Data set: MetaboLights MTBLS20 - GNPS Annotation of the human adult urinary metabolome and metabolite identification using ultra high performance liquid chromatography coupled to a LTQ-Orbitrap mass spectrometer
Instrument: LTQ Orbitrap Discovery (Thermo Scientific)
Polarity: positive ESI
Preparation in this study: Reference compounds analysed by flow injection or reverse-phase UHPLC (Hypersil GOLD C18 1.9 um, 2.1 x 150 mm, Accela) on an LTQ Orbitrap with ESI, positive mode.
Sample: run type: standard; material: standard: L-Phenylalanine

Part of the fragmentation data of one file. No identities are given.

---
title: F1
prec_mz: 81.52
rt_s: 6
mass: [61.01, 70.01, 81.52, 56.96, 79.02]
int: [999, 303, 241, 48, 35]

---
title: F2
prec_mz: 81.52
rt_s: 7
mass: [81.52, 61.01, 70.01, 69.41, 64.10, 71.60, 67.87, 68.51, 77.53, 67.24, 76.75, 72.27, 51.76]
int: [999, 393, 121, 40, 33, 33, 31, 29, 29, 29, 28, 28, 27]

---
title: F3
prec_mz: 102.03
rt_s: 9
mass: [61.01, 81.52, 70.01, 90.53, 98.03]
int: [999, 624, 302, 175, 35]

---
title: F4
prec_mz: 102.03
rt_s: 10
mass: [61.01, 70.01, 81.52, 98.03, 80.48, 102.03, 54.50, 56.96, 90.53]
int: [999, 261, 156, 87, 60, 44, 39, 36, 36]

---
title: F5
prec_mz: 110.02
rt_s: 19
mass: [89.51, 98.51, 83.00, 68.99, 78.00]
int: [999, 255, 163, 94, 84]

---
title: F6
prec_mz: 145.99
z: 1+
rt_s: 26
mass: [103.96, 104.96, 131.96, 132.96, 80.48, 86.09, 62.93, 122.97, 113.65, 80.49, 88.43, 68.91, 63.19, 74.88, 133.72, 95.27, 81.91, 83.31, 82.90, 139.27, 82.01, 56.39]
int: [999, 744, 320, 294, 175, 100, 85, 84, 73, 69, 67, 67, 65, 65, 64, 61, 61, 58, 58, 55, 55, 49]

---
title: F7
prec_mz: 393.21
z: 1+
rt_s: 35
mass: [393.21, 321.92, 169.51, 201.43, 193.71, 342.64, 349.19, 275.70, 115.37, 391.14, 228.38, 261.80, 189.74, 119.68, 133.98, 129.70, 105.72, 118.74]
int: [999, 368, 206, 131, 92, 57, 57, 55, 54, 52, 52, 45, 45, 44, 43, 43, 41, 40]

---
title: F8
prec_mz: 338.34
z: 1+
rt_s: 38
mass: [321.32, 303.31, 321.93, 169.51, 268.26, 80.48, 254.25, 201.43, 212.20, 282.28, 149.13, 240.23, 226.22]
int: [999, 654, 126, 72, 48, 41, 40, 38, 38, 36, 35, 33, 31]

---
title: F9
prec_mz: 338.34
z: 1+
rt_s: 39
mass: [303.31, 321.93, 169.50, 201.43, 80.48, 149.13, 135.12, 163.15, 219.21, 177.16, 268.27, 226.22, 191.18, 282.28, 233.23, 240.23, 205.20, 254.25, 321.96, 201.51, 247.24, 237.22, 321.90, 216.98]
int: [999, 207, 132, 88, 69, 65, 60, 56, 50, 50, 47, 46, 45, 45, 42, 41, 37, 37, 36, 36, 36, 35, 31, 30]

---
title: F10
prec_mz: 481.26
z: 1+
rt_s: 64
mass: [481.26, 321.92, 169.51, 201.43, 193.71, 321.24, 321.96, 397.56, 441.40, 452.21, 132.16, 151.39, 246.48, 381.39, 142.94, 185.04, 123.47, 169.75, 160.86, 328.22, 167.35]
int: [999, 241, 151, 88, 52, 48, 43, 35, 32, 32, 32, 31, 31, 30, 30, 30, 30, 28, 28, 27, 24]

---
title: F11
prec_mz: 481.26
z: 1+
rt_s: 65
mass: [481.26, 321.91, 169.51, 201.43, 378.98, 191.29, 136.87, 143.99, 175.88, 395.14, 258.54, 449.79, 266.45, 212.78]
int: [999, 104, 54, 42, 16, 14, 14, 13, 13, 13, 12, 12, 12, 11]

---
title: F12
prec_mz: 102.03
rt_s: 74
mass: [61.01, 81.52, 70.01, 90.53, 98.03, 79.02]
int: [999, 646, 281, 151, 43, 31]

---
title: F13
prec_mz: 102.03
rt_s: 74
mass: [61.01, 70.01, 81.52, 98.03, 90.53, 56.96, 80.48, 102.03, 54.50, 79.02]
int: [999, 336, 181, 98, 61, 59, 52, 44, 35, 32]

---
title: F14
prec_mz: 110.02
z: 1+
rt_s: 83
mass: [90.51, 99.51, 90.01, 98.00, 79.00, 70.01, 84.00, 89.51]
int: [999, 359, 103, 72, 67, 54, 53, 39]

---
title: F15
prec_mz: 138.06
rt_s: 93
mass: [117.55, 97.04, 126.56, 106.04, 80.48]
int: [999, 505, 340, 224, 51]

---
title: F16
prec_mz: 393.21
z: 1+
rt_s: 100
mass: [393.21, 321.94, 169.51, 201.43, 193.71, 121.63, 124.57, 218.93, 329.02, 132.34, 150.12, 188.09, 130.91, 142.03, 218.08, 114.18, 149.54, 156.67, 128.97, 140.12]
int: [999, 419, 214, 146, 109, 60, 54, 52, 51, 49, 48, 48, 48, 46, 46, 45, 44, 44, 43, 41]

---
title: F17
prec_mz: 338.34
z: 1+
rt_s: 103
mass: [321.32, 303.31, 321.91, 169.51, 201.43, 80.48, 282.28, 254.25, 205.20, 193.72, 268.26, 226.22, 240.23, 163.15]
int: [999, 648, 151, 87, 60, 57, 50, 50, 41, 40, 39, 34, 33, 33]

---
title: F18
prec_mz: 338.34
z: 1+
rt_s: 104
mass: [303.31, 321.92, 169.51, 201.43, 80.48, 149.13, 135.12, 163.15, 205.20, 268.26, 191.18, 177.16, 321.21, 254.25, 240.23, 219.21, 251.24, 266.51, 86.10, 86.63]
int: [999, 237, 145, 84, 80, 72, 69, 65, 54, 49, 48, 43, 43, 41, 37, 36, 34, 34, 31, 30]

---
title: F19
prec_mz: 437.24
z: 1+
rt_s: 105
mass: [437.24, 321.92, 169.51, 201.43, 193.71, 200.77, 235.01, 291.90, 156.56, 223.37, 288.29, 288.67, 111.41, 230.41, 191.50, 195.18, 282.10]
int: [999, 218, 116, 81, 47, 31, 27, 27, 27, 26, 25, 25, 25, 24, 22, 22, 22]

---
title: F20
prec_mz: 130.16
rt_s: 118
mass: [109.56, 89.47, 118.57, 109.98, 88.97, 80.49, 71.09, 72.08, 113.07, 109.48, 113.11, 88.47, 57.30, 84.28, 83.64, 117.62, 59.78, 81.71, 113.75, 70.08, 93.54, 54.49, 125.80]
int: [999, 528, 396, 376, 220, 139, 125, 105, 102, 89, 88, 62, 60, 59, 59, 58, 55, 55, 55, 52, 51, 50, 50]

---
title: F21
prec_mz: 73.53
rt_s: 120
mass: [73.53, 67.02, 62.02, 62.90, 58.36, 65.82, 54.48]
int: [999, 254, 226, 44, 43, 42, 41]

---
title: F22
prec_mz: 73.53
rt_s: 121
mass: [73.53, 53.33, 69.08, 62.24, 53.77, 52.65, 58.32, 69.32, 52.22]
int: [999, 56, 53, 51, 50, 49, 49, 48, 47]
